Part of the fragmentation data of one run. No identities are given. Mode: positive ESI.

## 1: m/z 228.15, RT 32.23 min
<peaks>
55.0521  69.0
74.9358  72.8
77.0370  69.1
79.0523  53.0
81.0684  60.7
91.0522  92.1
91.0562  48.1
93.0673  89.0
105.0691  87.5
115.9622  73.1
115.9652  49.9
117.0699  59.4
119.0821  100.0
128.0603  70.6
131.0806  50.5
131.0838  54.7
133.0974  53.3
133.1007  62.2
143.0817  65.7
145.0989  80.2
155.0835  50.4
157.0970  77.0
157.1005  71.2
159.1147  48.7
167.0855  61.7
169.0967  50.4
169.1004  48.9
171.1163  48.7
</peaks>

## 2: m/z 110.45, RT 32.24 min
<peaks>
57.9336  100.0
58.0641  5.6
59.0729  3.8
59.9295  36.7
61.9261  3.3
62.9277  22.2
64.9256  4.3
74.9358  3.1
77.0382  4.8
83.9362  3.2
91.0522  4.2
98.9598  7.7
</peaks>

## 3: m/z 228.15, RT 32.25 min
<peaks>
55.0542  63.6
57.0681  54.1
57.0703  58.7
74.9346  47.4
77.0382  64.8
79.0523  59.1
81.0684  48.4
91.0522  83.9
93.0686  66.3
105.0648  62.2
105.0691  100.0
107.0833  55.6
115.9622  74.2
117.0699  48.3
119.0821  93.7
129.0648  49.9
133.0991  52.4
142.0742  73.3
143.0817  52.7
145.0989  68.3
155.0835  64.9
157.0970  55.3
159.1129  49.3
169.0986  49.8
171.1163  47.0
179.0836  48.0
183.1133  49.7
193.0979  49.8
</peaks>

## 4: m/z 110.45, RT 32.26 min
<peaks>
51.0215  3.0
57.9336  100.0
58.0641  7.6
59.0718  3.6
59.9295  35.8
61.9261  3.8
62.9288  24.1
64.9256  5.7
77.0370  5.1
83.9362  4.1
91.0522  4.0
98.9598  8.5
</peaks>

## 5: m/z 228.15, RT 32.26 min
<peaks>
55.0521  59.3
74.9358  53.3
77.0370  71.5
79.0536  61.4
81.0684  56.9
91.0535  64.1
93.0673  56.5
93.0713  58.0
95.0853  54.4
105.0691  100.0
107.0470  50.0
115.9637  63.9
117.0669  64.6
119.0851  96.9
128.0603  51.2
129.0679  63.6
131.0838  54.9
133.0974  58.6
143.0851  55.8
145.0989  77.3
147.1131  49.3
155.0835  75.2
157.0988  70.9
159.1165  47.7
169.0967  47.9
169.1022  47.4
193.0979  54.1
202.8674  48.2
</peaks>

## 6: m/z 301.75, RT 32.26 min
<peaks>
55.0532  50.2
55.0553  43.5
57.0681  39.2
67.0513  39.2
69.0688  57.1
81.0659  37.3
81.0684  59.8
83.0485  100.0
91.0535  45.4
95.0825  75.2
95.0853  72.3
95.0880  44.6
105.0691  41.7
109.0975  42.1
109.1004  95.2
119.0836  44.4
123.0799  48.1
125.0549  50.2
125.0580  49.2
133.0991  72.9
145.0972  45.8
153.0534  59.6
157.0988  70.2
159.1147  47.9
161.0954  45.2
165.0880  44.8
173.1332  50.4
299.2026  37.9
</peaks>

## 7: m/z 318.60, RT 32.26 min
<peaks>
95.0812  12.5
107.0833  13.3
119.0805  12.5
119.0836  12.5
131.0838  12.5
145.0989  12.5
157.0988  12.5
159.0775  12.5
165.0466  100.0
165.0538  33.7
166.0491  13.6
167.0365  12.5
169.0986  12.5
205.0407  23.8
205.0448  14.6
303.1447  16.1
303.1495  14.8
303.1569  15.4
312.3480  18.7
312.3554  35.1
312.3604  42.5
312.3728  29.1
312.3777  13.4
313.2145  14.2
313.3611  14.1
313.3661  13.6
315.1904  15.3
315.1953  16.1
</peaks>

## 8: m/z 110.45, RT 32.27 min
<peaks>
57.9347  100.0
58.0641  5.2
59.0718  3.2
59.9295  43.3
61.9272  4.3
62.9277  22.1
64.9256  5.2
77.0370  3.6
83.9362  3.7
91.0535  4.0
98.9598  8.8
</peaks>

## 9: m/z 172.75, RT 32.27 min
<peaks>
55.0532  26.1
57.9326  18.1
57.9347  17.8
62.9277  100.0
64.9256  52.9
77.0358  30.1
79.0523  22.2
83.9285  18.2
91.0522  55.5
93.0686  20.7
105.0677  46.9
105.0706  43.6
107.0470  18.5
107.0833  21.4
115.0508  26.6
117.0684  23.1
119.0836  38.1
126.9649  24.5
128.0603  27.4
129.0679  32.2
129.0727  17.1
131.0822  25.1
135.0416  20.6
141.0686  23.7
142.0725  17.5
142.0759  18.9
143.0834  18.8
145.0989  18.9
</peaks>

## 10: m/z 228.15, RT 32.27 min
<peaks>
55.0521  53.9
57.0692  55.6
67.0536  51.8
77.0370  81.3
79.0523  55.6
81.0672  63.4
91.0535  61.2
93.0659  58.9
105.0648  51.1
105.0691  100.0
115.9637  81.5
117.0684  55.6
119.0836  99.8
128.0603  48.1
129.0648  53.2
129.0695  60.1
131.0838  61.5
133.0974  54.9
141.0703  60.4
143.0851  70.3
145.0989  68.5
155.0817  65.8
157.0970  70.1
157.1005  71.2
159.1129  53.0
167.0837  50.8
169.1022  52.1
171.1164  56.5
</peaks>

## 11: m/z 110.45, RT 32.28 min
<peaks>
57.9336  100.0
58.0640  6.3
59.0718  4.1
59.9295  39.3
61.9260  3.4
62.9276  21.8
64.9256  5.0
72.9355  3.2
77.0369  4.3
83.9361  3.6
91.0521  3.9
98.9611  9.5
100.9556  3.4
103.9539  3.3
</peaks>

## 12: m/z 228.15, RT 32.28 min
<peaks>
55.0531  68.4
57.0681  47.3
67.0524  46.3
69.0676  46.9
69.0700  51.5
77.0382  52.1
91.0534  100.0
93.0672  68.0
93.0713  55.8
105.0676  74.8
107.0817  46.4
115.9621  62.6
119.0820  72.1
128.0570  50.0
128.0602  54.9
129.0678  68.3
131.0821  47.1
131.0869  59.8
133.0973  47.6
143.0833  75.5
145.0988  46.6
157.0986  72.9
165.0681  62.0
169.0984  55.9
171.1162  56.8
179.0834  57.9
183.1132  49.3
193.0997  46.3
</peaks>

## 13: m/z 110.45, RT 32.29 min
<peaks>
57.9336  100.0
58.0630  4.7
59.0707  3.3
59.9295  32.0
61.9260  3.3
62.9287  20.7
64.9256  4.0
77.0369  4.6
83.9374  3.0
91.0521  3.2
98.9597  6.8
</peaks>

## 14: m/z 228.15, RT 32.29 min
<peaks>
55.0531  100.0
57.0681  50.1
77.0369  76.7
79.0535  61.3
91.0508  66.7
91.0548  64.2
93.0686  69.4
105.0647  80.3
105.0705  74.4
107.0832  47.5
115.9621  74.5
117.0668  46.0
119.0835  76.7
129.0662  58.5
129.0710  47.1
131.0821  53.1
133.1006  50.4
143.0833  73.8
145.0971  53.9
145.1004  53.1
155.0833  60.1
157.0986  65.7
159.1128  56.2
159.1163  53.0
169.1003  47.3
171.1144  53.3
181.0974  46.0
195.1104  49.0
</peaks>

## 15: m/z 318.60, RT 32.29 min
<peaks>
55.0521  4.6
57.0670  5.6
57.0692  7.3
69.0688  10.7
115.9605  4.7
119.0865  7.9
157.1004  6.0
165.0428  81.0
165.0464  100.0
165.0536  30.3
166.0399  5.0
166.0471  11.9
166.0562  7.2
167.0418  5.1
205.0345  5.3
205.0406  10.5
205.0446  7.7
205.0486  8.0
303.1493  12.3
303.1542  10.2
303.1615  4.8
304.1548  6.4
307.1565  4.9
312.3551  19.7
312.3601  20.9
312.3676  28.4
313.3608  6.1
315.2225  5.1
</peaks>

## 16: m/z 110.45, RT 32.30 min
<peaks>
57.9336  100.0
58.0641  6.4
59.0718  3.2
59.9295  33.0
62.9277  20.9
64.9256  4.0
77.0370  4.4
83.9362  3.6
91.0535  3.6
98.9597  7.0
</peaks>

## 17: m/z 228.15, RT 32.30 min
<peaks>
55.0532  70.0
57.0681  56.2
77.0370  71.9
79.0511  55.0
79.0536  65.1
81.0684  76.8
91.0535  84.1
93.0672  79.6
105.0676  100.0
107.0832  56.4
115.9606  74.8
115.9636  70.6
119.0835  80.0
119.0866  62.9
120.0537  50.3
129.0663  87.6
131.0837  56.4
133.0974  58.2
141.0686  55.6
143.0833  67.3
145.1005  59.4
155.0817  56.1
157.0987  83.3
159.1147  54.9
169.0948  63.5
169.1021  52.8
183.1133  57.8
202.8653  61.1
</peaks>

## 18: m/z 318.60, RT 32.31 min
<peaks>
57.0681  5.3
105.0691  4.5
115.9591  4.5
119.0805  5.6
132.0644  4.5
132.0677  4.5
139.1062  4.5
147.1148  4.8
159.0792  5.6
164.0398  8.2
165.0411  52.0
165.0465  100.0
166.0436  6.3
166.0490  7.8
167.0382  4.9
167.0419  6.7
167.0437  6.7
205.0346  5.9
205.0387  8.3
205.0467  5.9
275.1598  5.5
303.1445  9.9
303.1592  9.7
312.3553  14.4
312.3627  14.3
312.3677  11.4
312.3751  7.0
313.3610  4.7
</peaks>

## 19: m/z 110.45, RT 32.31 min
<peaks>
57.9336  100.0
58.0641  5.5
59.0718  4.3
59.9295  32.7
61.9260  3.8
62.9277  22.6
64.9256  4.7
77.0382  4.5
83.9349  3.2
91.0535  3.5
98.9597  7.4
</peaks>

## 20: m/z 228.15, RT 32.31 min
<peaks>
55.0532  66.8
55.0552  48.6
57.0681  60.4
77.0370  67.1
79.0536  65.4
91.0521  73.5
91.0548  69.4
93.0686  76.2
105.0648  71.6
105.0691  100.0
115.9606  52.7
119.0851  67.9
129.0663  50.0
129.0679  50.0
129.0711  51.5
131.0837  56.5
133.0990  53.5
141.0669  49.9
142.0742  53.6
143.0816  63.5
145.1005  57.0
155.0817  54.3
155.0852  66.4
157.0970  61.4
157.1005  90.0
169.1003  65.0
171.1145  52.2
179.0854  48.2
</peaks>

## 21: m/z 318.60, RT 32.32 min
<peaks>
57.0692  5.2
60.0774  5.2
69.0677  5.4
105.0691  5.2
123.1125  5.2
132.0661  5.2
139.1095  5.2
164.0380  6.8
165.0465  100.0
166.0472  14.9
166.0508  8.1
167.0382  6.5
169.0985  5.2
181.0994  5.2
205.0427  12.8
273.7899  5.2
303.1396  12.1
303.1519  13.9
311.1976  5.6
311.2001  5.6
312.2039  5.2
312.3454  6.0
312.3528  17.8
312.3578  18.3
312.3652  18.2
312.3727  12.5
313.3610  5.9
313.3684  6.0
</peaks>

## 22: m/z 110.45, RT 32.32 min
<peaks>
57.9336  100.0
58.0641  6.2
59.0708  3.3
59.9295  32.9
61.9261  3.7
62.9277  22.4
64.9256  4.7
77.0370  4.0
91.0535  3.4
98.9598  7.6
</peaks>

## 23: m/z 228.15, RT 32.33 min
<peaks>
55.0532  53.5
57.0681  48.6
69.0677  42.1
79.0523  44.8
81.0710  51.2
91.0522  63.3
93.0673  54.1
105.0662  85.4
105.0691  100.0
107.0847  43.0
115.9622  63.7
119.0836  81.7
121.0974  46.3
128.0587  47.3
129.0679  62.4
131.0822  43.5
141.0686  52.1
142.0759  42.2
143.0817  61.1
145.0989  54.7
153.0655  44.2
155.0817  56.3
155.0852  48.7
156.0886  42.5
157.0970  52.8
157.1005  59.7
169.0949  44.5
202.8674  49.8
</peaks>

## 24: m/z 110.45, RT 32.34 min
<peaks>
57.9336  100.0
58.0641  5.1
59.0718  3.8
59.9295  32.1
61.9272  3.1
62.9288  20.5
64.9268  4.9
77.0370  4.1
83.9362  3.0
91.0522  3.0
98.9598  8.1
</peaks>

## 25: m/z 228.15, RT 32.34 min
<peaks>
55.0532  55.1
57.0681  67.7
77.0370  59.5
79.0511  61.9
79.0548  58.2
81.0684  58.6
91.0535  79.2
93.0686  74.8
105.0648  77.2
105.0677  92.6
105.0706  76.0
115.0523  53.9
115.9606  68.4
115.9637  63.9
119.0836  100.0
128.0619  56.4
129.0679  72.8
131.0822  56.1
133.0990  72.1
142.0759  53.1
143.0834  68.4
145.1006  74.3
155.0835  63.6
157.0988  81.6
159.1147  57.0
169.0967  70.8
169.1004  61.1
183.1133  56.7
</peaks>

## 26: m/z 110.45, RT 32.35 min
<peaks>
57.9337  100.0
58.0641  5.1
59.0719  3.5
59.9296  31.0
62.9277  20.5
64.9257  3.8
77.0358  3.7
98.9599  6.0
</peaks>

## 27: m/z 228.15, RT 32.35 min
<peaks>
55.0522  56.5
55.0543  70.8
57.0682  54.9
57.0703  54.4
74.9371  43.4
77.0371  73.8
79.0512  44.5
79.0537  65.4
81.0685  43.9
91.0523  67.1
93.0674  46.4
93.0701  57.4
105.0664  78.5
105.0692  80.2
115.9638  60.0
119.0837  100.0
121.1006  44.2
129.0681  51.8
131.0839  60.1
133.1008  48.0
143.0818  61.7
143.0852  46.3
145.0990  53.3
155.0836  50.2
157.0990  62.1
159.1149  46.3
181.0959  50.5
202.8696  43.7
</peaks>

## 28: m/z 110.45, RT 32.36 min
<peaks>
57.9337  100.0
58.0631  4.4
59.0708  3.4
59.9296  32.2
62.9277  19.6
64.9257  4.0
77.0358  3.7
77.0383  3.6
98.9585  6.3
</peaks>

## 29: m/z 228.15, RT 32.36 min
<peaks>
55.0532  71.6
57.0682  62.1
67.0537  57.4
74.9371  46.5
77.0371  80.9
79.0537  56.4
81.0660  55.1
91.0509  77.7
91.0536  100.0
93.0660  61.2
93.0701  59.3
105.0678  92.7
105.0707  74.9
107.0456  51.6
107.0834  50.0
115.9623  71.0
119.0822  93.9
128.0589  44.5
129.0665  51.3
131.0839  68.6
135.1151  45.5
141.0688  45.4
143.0835  73.9
145.0973  85.2
157.0990  71.4
159.1131  49.9
202.8616  46.8
202.8696  52.2
</peaks>

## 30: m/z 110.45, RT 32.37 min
<peaks>
57.9337  100.0
58.0630  5.7
59.0719  4.9
59.9296  33.2
62.9277  22.5
64.9257  4.5
77.0383  4.5
83.9362  3.7
91.0536  3.7
98.9598  7.5
</peaks>

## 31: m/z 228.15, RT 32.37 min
<peaks>
55.0522  52.1
57.0671  37.5
57.0692  46.3
67.0525  39.3
74.9371  42.9
77.0370  59.3
79.0524  51.6
91.0522  65.1
93.0673  66.5
105.0677  100.0
107.0804  45.5
115.9622  57.4
117.0685  45.1
119.0806  45.0
119.0836  54.1
129.0664  40.9
129.0696  40.3
131.0839  48.7
133.0975  42.5
141.0654  41.1
141.0704  37.3
143.0835  56.4
145.0990  39.6
157.0971  55.3
159.1148  37.3
165.0683  36.9
169.0986  44.9
202.8655  47.8
</peaks>

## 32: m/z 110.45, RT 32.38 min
<peaks>
51.0215  3.3
57.9337  100.0
58.0641  6.9
59.0719  4.4
59.9296  39.7
61.9272  3.5
62.9277  24.2
64.9257  6.0
77.0370  5.2
83.9375  3.7
91.0522  3.6
98.9598  7.5
</peaks>

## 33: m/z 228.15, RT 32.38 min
<peaks>
55.0532  61.6
69.0677  46.9
77.0370  71.9
79.0524  58.7
81.0698  47.8
91.0522  80.0
93.0673  64.3
105.0677  100.0
115.9607  60.3
115.9637  64.7
117.0700  61.1
119.0836  72.8
119.0867  55.6
129.0664  48.5
131.0839  48.7
141.0670  44.2
142.0760  44.4
142.0793  49.3
143.0818  54.8
143.0851  57.7
145.0956  43.4
145.0990  50.6
155.0836  52.6
157.0971  48.5
157.1006  64.1
159.1148  46.7
169.0986  54.5
179.0837  66.1
</peaks>

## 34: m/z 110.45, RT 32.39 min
<peaks>
57.9336  100.0
58.0640  6.2
59.0729  3.2
59.9295  34.2
61.9260  3.9
62.9277  24.0
64.9256  4.6
77.0382  4.3
83.9362  3.4
91.0521  4.4
98.9597  9.8
</peaks>

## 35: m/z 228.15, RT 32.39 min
<peaks>
55.0532  71.2
74.9358  60.4
77.0370  55.1
79.0511  53.2
81.0671  53.1
91.0508  72.9
91.0535  91.6
93.0699  83.8
105.0676  100.0
107.0832  65.4
107.0861  53.2
115.9606  66.5
115.9651  58.3
117.0684  63.5
119.0820  84.0
121.0989  66.0
128.0587  59.9
129.0679  66.4
131.0821  59.8
133.0958  56.5
141.0669  53.1
143.0816  68.3
145.0988  62.2
155.0817  64.6
157.0970  53.2
157.1005  66.6
159.1164  50.4
181.0994  55.6
</peaks>

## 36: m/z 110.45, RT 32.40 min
<peaks>
57.9336  100.0
58.0640  6.3
59.0718  3.2
59.9295  35.4
61.9260  3.4
62.9277  24.4
64.9267  4.4
77.0370  5.1
83.9349  3.6
91.0521  4.0
98.9597  8.5
100.9556  3.2
</peaks>

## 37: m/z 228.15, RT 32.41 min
<peaks>
55.0532  65.0
57.0692  59.8
74.9358  48.5
77.0370  71.1
79.0511  51.8
79.0536  50.3
91.0521  74.4
91.0548  72.3
93.0686  56.4
95.0839  48.0
105.0676  100.0
115.9621  72.3
117.0668  59.1
119.0835  80.4
128.0587  55.5
129.0679  60.4
131.0805  50.3
131.0837  50.6
133.1022  53.8
141.0669  49.9
143.0833  61.6
145.0988  77.2
155.0817  50.1
155.0852  52.9
159.1147  88.7
169.0967  56.6
171.1145  49.3
179.0816  70.6
</peaks>

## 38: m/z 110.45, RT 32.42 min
<peaks>
57.9337  100.0
58.0641  5.7
59.0719  3.2
59.9296  37.2
61.9261  3.3
62.9277  21.3
64.9268  4.3
77.0370  4.4
83.9363  3.1
91.0522  3.9
98.9599  7.1
</peaks>

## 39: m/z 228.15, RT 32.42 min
<peaks>
55.0532  63.1
67.0537  51.3
74.9359  60.0
77.0370  67.6
77.0395  53.3
79.0536  60.9
81.0672  70.3
91.0522  77.4
93.0687  85.4
105.0692  100.0
115.0539  63.6
115.9622  86.0
119.0837  90.6
129.0680  67.6
131.0823  92.8
131.0855  69.4
133.0975  60.0
133.1008  52.9
143.0835  88.2
145.0973  62.4
145.1007  71.6
155.0801  58.1
157.0971  67.1
157.1006  59.5
159.1131  60.9
171.1128  57.8
181.0958  52.8
202.8655  55.8
</peaks>

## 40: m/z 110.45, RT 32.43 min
<peaks>
57.9337  100.0
58.0641  5.1
59.0719  3.3
59.9296  30.6
62.9277  21.3
64.9257  3.5
77.0370  4.9
91.0522  3.5
98.9599  8.0
</peaks>

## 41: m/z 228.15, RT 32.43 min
<peaks>
55.0532  69.7
77.0358  49.7
79.0512  55.3
91.0536  81.5
93.0646  56.3
93.0673  74.5
105.0678  100.0
107.0834  54.9
115.9592  53.6
115.9622  63.2
115.9653  65.0
117.0700  50.0
119.0806  72.2
119.0837  75.7
129.0664  72.5
131.0839  59.8
141.0671  56.3
143.0818  68.8
145.0973  84.0
155.0836  76.5
157.0971  51.8
157.1006  84.2
165.0665  57.6
165.0701  62.3
169.1005  61.9
171.1183  49.7
179.0799  53.3
193.1000  51.1
</peaks>

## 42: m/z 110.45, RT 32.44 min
<peaks>
57.9336  100.0
58.0641  5.0
59.0719  3.2
59.9295  35.2
62.9277  20.9
64.9256  4.5
77.0370  5.4
83.9362  3.1
91.0522  3.9
98.9598  7.6
</peaks>

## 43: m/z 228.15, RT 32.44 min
<peaks>
55.0532  66.6
57.0692  55.9
67.0525  59.8
74.9358  42.1
77.0370  100.0
79.0524  57.6
81.0685  47.1
91.0522  89.3
93.0659  54.1
93.0686  47.7
105.0677  98.4
109.0990  46.4
115.9606  52.8
115.9622  52.8
115.9652  43.6
117.0654  41.0
119.0836  73.8
129.0664  56.7
131.0822  62.2
133.0974  48.3
133.1007  44.9
143.0817  52.0
143.0851  60.3
145.0989  57.5
147.1149  42.2
155.0835  49.5
169.0986  46.3
171.1145  49.0
</peaks>

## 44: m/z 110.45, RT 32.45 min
<peaks>
51.0225  3.3
57.9336  100.0
58.0630  6.0
59.0719  3.9
59.9295  32.9
62.9277  24.0
64.9256  4.4
77.0370  5.3
91.0522  3.2
98.9598  6.2
103.9540  3.1
</peaks>

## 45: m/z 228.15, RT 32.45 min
<peaks>
55.0521  74.6
55.0542  88.1
77.0358  67.1
77.0382  60.8
79.0524  97.6
91.0522  82.1
91.0549  92.3
93.0686  74.7
105.0677  96.3
107.0833  68.8
115.9606  83.2
115.9637  83.4
117.0654  58.6
119.0836  100.0
129.0679  74.5
129.0711  62.7
131.0838  88.5
133.0974  60.1
141.0686  61.8
143.0834  84.5
145.0938  64.4
145.0972  59.5
155.0817  68.1
155.0870  61.5
157.0970  58.1
159.1129  58.7
165.0664  63.2
169.1004  63.4
</peaks>

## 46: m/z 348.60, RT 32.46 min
<peaks>
115.9622  14.8
121.1021  14.4
197.1317  21.8
246.1808  20.2
246.1852  27.6
246.1897  16.8
246.7936  12.6
248.7825  12.9
248.7869  28.4
248.7914  27.9
248.7980  16.0
250.7794  16.3
250.7861  29.5
250.7905  19.5
250.7972  12.6
276.8018  12.6
326.9578  13.5
326.9628  25.7
326.9705  15.6
327.9612  23.4
328.9485  14.5
334.1864  31.5
334.1967  100.0
334.2146  17.8
335.1906  15.7
335.1958  18.6
335.2009  33.8
335.2061  26.8
</peaks>

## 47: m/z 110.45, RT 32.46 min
<peaks>
57.9337  100.0
58.0641  6.9
59.9296  31.7
62.9277  21.6
64.9257  4.0
77.0371  4.9
91.0536  3.1
98.9599  6.7
</peaks>

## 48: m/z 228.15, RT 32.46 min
<peaks>
55.0532  57.5
57.0682  45.6
67.0526  40.7
74.9359  36.8
77.0358  48.9
79.0524  50.6
79.0549  44.3
81.0685  39.5
91.0523  70.1
93.0674  51.2
93.0701  50.1
105.0692  100.0
107.0848  41.4
115.9593  39.4
115.9623  51.3
117.0655  45.4
119.0837  56.1
129.0665  39.9
131.0839  61.4
133.0992  37.2
142.0760  44.4
143.0818  38.4
143.0852  41.6
145.0974  40.5
145.1007  44.3
155.0819  38.5
157.0954  41.7
169.1006  43.9
</peaks>

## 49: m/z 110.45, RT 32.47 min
<peaks>
57.9337  100.0
58.0641  4.8
59.9296  30.1
62.9277  17.5
64.9257  3.4
77.0371  4.8
83.9363  3.7
98.9599  6.8
</peaks>

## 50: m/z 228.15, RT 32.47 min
<peaks>
55.0543  49.9
57.0682  45.8
74.9359  45.8
77.0358  50.6
79.0537  52.6
91.0523  100.0
93.0674  52.5
105.0649  64.0
105.0678  94.6
107.0834  51.0
115.9608  57.7
115.9638  75.3
117.0670  60.3
119.0807  64.5
119.0853  80.0
129.0665  54.8
131.0839  49.1
141.0688  48.4
143.0802  50.6
143.0835  56.0
143.0886  50.4
145.0957  49.9
155.0801  46.7
157.0990  56.0
167.0820  46.5
169.1006  55.8
179.0838  47.8
202.8676  52.7
</peaks>

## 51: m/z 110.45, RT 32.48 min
<peaks>
51.0225  3.3
57.9337  100.0
58.0641  5.9
59.0719  3.8
59.9296  33.1
61.9261  3.2
62.9277  21.5
64.9257  4.3
77.0371  5.2
83.9363  3.4
91.0523  4.0
98.9599  7.9
100.9558  3.1
</peaks>

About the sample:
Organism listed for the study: Water
Material: river water passive sampler extract
Method: in-house method, reversed-phase LC-HRMS
Accession: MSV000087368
